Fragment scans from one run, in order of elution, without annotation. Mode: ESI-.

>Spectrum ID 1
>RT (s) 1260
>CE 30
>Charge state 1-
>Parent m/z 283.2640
(201.0248 : 1)
(283.2643 : 100)

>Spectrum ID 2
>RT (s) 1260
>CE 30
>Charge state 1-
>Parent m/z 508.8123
(227.1543 : 1)
(412.8246 : 5)
(490.8022 : 41)
(508.8129 : 100)

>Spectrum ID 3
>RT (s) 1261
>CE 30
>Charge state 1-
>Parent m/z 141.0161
(59.0127 : 100)
(79.9912 : 12)
(91.8992 : 13)
(139.1254 : 18)

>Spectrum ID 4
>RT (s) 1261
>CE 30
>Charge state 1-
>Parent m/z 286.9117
(232.9245 : 100)

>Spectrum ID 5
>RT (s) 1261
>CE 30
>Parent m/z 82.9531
(66.9581 : 4)
(82.9531 : 100)

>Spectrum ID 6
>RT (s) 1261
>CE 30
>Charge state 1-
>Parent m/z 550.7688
(77.9777 : 1)
(103.9612 : 2)
(131.0125 : 2)
(133.8462 : 1)
(164.8869 : 2)
(201.0641 : 2)
(235.2962 : 2)
(273.0834 : 2)
(274.8813 : 11)
(307.8876 : 1)
(353.9543 : 1)
(367.4258 : 2)
(370.3719 : 1)
(481.9009 : 1)
(508.8121 : 2)
(532.7587 : 52)
(550.7694 : 100)

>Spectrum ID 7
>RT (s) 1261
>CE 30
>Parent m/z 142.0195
(59.0127 : 68)
(60.0160 : 100)
(65.0755 : 25)

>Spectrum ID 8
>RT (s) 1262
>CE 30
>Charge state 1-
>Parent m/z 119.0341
(50.8436 : 91)
(54.7020 : 97)
(56.5990 : 98)
(65.7168 : 100)
(74.3359 : 95)
(76.1286 : 92)

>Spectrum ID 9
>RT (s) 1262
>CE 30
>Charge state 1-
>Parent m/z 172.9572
(154.9465 : 100)
(172.9572 : 13)

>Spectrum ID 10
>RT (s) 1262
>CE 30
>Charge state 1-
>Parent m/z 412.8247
(82.9531 : 3)
(254.9065 : 1)
(370.8677 : 1)
(412.8247 : 100)

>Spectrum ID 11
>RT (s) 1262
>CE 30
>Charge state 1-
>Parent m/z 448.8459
(412.8248 : 100)

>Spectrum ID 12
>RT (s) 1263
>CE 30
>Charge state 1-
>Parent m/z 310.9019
(232.9244 : 3)
(274.8810 : 100)
(292.8916 : 57)

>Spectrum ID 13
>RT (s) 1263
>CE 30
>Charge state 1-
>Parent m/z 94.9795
(76.9690 : 100)
(94.9796 : 26)

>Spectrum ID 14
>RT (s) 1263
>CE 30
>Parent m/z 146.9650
(51.6185 : 5)
(61.9873 : 100)
(75.3233 : 6)
(81.6569 : 6)
(120.2906 : 6)
(120.3440 : 6)

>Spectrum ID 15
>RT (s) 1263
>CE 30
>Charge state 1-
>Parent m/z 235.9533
(59.0127 : 2)
(61.9873 : 100)
(217.9092 : 3)

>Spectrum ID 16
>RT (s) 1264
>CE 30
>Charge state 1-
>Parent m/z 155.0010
(59.0127 : 100)
(136.9358 : 3)

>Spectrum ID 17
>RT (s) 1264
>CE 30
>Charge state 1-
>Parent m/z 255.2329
(154.9465 : 10)
(172.9571 : 9)
(176.9286 : 1)
(194.9391 : 2)
(236.9377 : 1)
(255.2328 : 100)

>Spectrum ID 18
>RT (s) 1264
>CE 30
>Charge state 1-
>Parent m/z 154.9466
(59.0127 : 100)
(136.9359 : 2)
(154.9466 : 23)

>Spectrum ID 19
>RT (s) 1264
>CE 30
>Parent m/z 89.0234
(55.0281 : 1)
(68.9239 : 1)
(71.0127 : 2)
(89.0234 : 100)

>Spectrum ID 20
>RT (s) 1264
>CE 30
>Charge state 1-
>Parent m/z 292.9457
(232.9244 : 18)
(274.8809 : 100)

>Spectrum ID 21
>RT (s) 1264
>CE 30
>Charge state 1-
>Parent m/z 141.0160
(53.6038 : 14)
(55.5674 : 15)
(59.0127 : 100)
(64.4123 : 17)
(64.5356 : 15)
(66.6135 : 14)
(68.2293 : 15)
(83.7304 : 15)
(94.1888 : 16)

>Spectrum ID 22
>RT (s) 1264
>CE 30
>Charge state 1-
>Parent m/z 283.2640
(201.0247 : 1)
(283.2640 : 100)

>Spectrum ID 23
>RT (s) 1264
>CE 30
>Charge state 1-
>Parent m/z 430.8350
(412.8249 : 100)

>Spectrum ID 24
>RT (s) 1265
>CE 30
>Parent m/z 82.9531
(66.9581 : 4)
(82.9531 : 100)

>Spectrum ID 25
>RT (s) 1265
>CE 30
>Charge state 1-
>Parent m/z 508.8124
(412.8243 : 4)
(472.7904 : 1)
(490.8018 : 40)
(508.8126 : 100)

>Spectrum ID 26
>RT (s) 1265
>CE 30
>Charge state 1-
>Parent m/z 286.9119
(232.9244 : 100)

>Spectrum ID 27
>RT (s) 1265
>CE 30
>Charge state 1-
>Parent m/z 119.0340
(70.6058 : 82)
(90.6007 : 100)

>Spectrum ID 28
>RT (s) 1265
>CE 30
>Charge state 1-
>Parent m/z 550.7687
(74.0785 : 2)
(103.0472 : 2)
(228.9440 : 6)
(274.8804 : 10)
(277.7340 : 2)
(300.3503 : 2)
(373.8654 : 3)
(532.7582 : 42)
(550.7690 : 100)

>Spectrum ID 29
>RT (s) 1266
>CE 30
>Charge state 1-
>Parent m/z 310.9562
(232.9243 : 3)
(274.8807 : 100)
(292.8913 : 58)

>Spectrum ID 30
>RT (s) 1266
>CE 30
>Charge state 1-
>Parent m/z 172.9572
(154.9465 : 100)
(172.9572 : 13)

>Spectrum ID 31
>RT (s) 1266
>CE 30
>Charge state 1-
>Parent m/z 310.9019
(232.9244 : 2)
(274.8808 : 100)
(292.8914 : 56)

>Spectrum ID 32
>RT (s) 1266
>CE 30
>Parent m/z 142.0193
(59.0127 : 100)
(60.0161 : 74)
(78.0574 : 40)
(85.8799 : 44)

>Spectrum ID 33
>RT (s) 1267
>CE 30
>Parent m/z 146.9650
(50.1720 : 8)
(52.5666 : 8)
(55.7575 : 9)
(60.2453 : 7)
(61.9873 : 100)
(64.0560 : 9)
(65.5371 : 9)
(66.6388 : 7)
(67.2794 : 8)
(70.3026 : 9)
(73.1262 : 7)
(79.4314 : 8)
(89.2537 : 7)
(144.4997 : 8)

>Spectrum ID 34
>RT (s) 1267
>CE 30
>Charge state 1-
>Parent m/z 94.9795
(76.9690 : 100)
(94.9796 : 26)

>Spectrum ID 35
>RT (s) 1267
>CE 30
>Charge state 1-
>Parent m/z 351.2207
(94.1269 : 2)
(116.9275 : 32)
(141.0838 : 2)
(236.0137 : 2)
(255.2329 : 100)
(274.8808 : 27)
(292.8914 : 26)
(294.8898 : 3)
(314.8737 : 13)
(332.8441 : 8)

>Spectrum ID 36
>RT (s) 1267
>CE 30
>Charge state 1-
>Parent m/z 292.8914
(232.9244 : 18)
(274.8808 : 100)
(292.8914 : 25)

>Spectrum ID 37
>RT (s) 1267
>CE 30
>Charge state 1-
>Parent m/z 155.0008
(59.0127 : 100)
(136.9360 : 2)

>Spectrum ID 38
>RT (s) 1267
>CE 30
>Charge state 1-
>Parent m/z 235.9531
(59.0127 : 3)
(61.9872 : 100)
(217.9091 : 4)

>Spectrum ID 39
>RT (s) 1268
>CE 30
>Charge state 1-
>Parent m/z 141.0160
(59.0127 : 100)
(70.0630 : 20)
(81.9222 : 20)
(87.1084 : 18)
(94.0644 : 19)
(108.9073 : 19)
(117.9256 : 21)
(125.9574 : 19)

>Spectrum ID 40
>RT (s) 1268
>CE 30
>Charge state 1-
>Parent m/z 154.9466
(59.0128 : 100)
(136.9358 : 3)
(154.9465 : 23)

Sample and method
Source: Mus musculus
Mass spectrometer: Thermo Q Exactive HF-X Orbitrap
Study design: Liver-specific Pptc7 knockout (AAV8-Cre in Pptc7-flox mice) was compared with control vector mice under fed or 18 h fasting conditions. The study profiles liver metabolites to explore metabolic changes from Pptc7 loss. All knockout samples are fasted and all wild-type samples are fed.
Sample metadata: material: Liver; method: HILIC negative mode; genotype: wild type; treatment: fed (control); extract: acetonitrile/methanol/water 4/4/2
Title: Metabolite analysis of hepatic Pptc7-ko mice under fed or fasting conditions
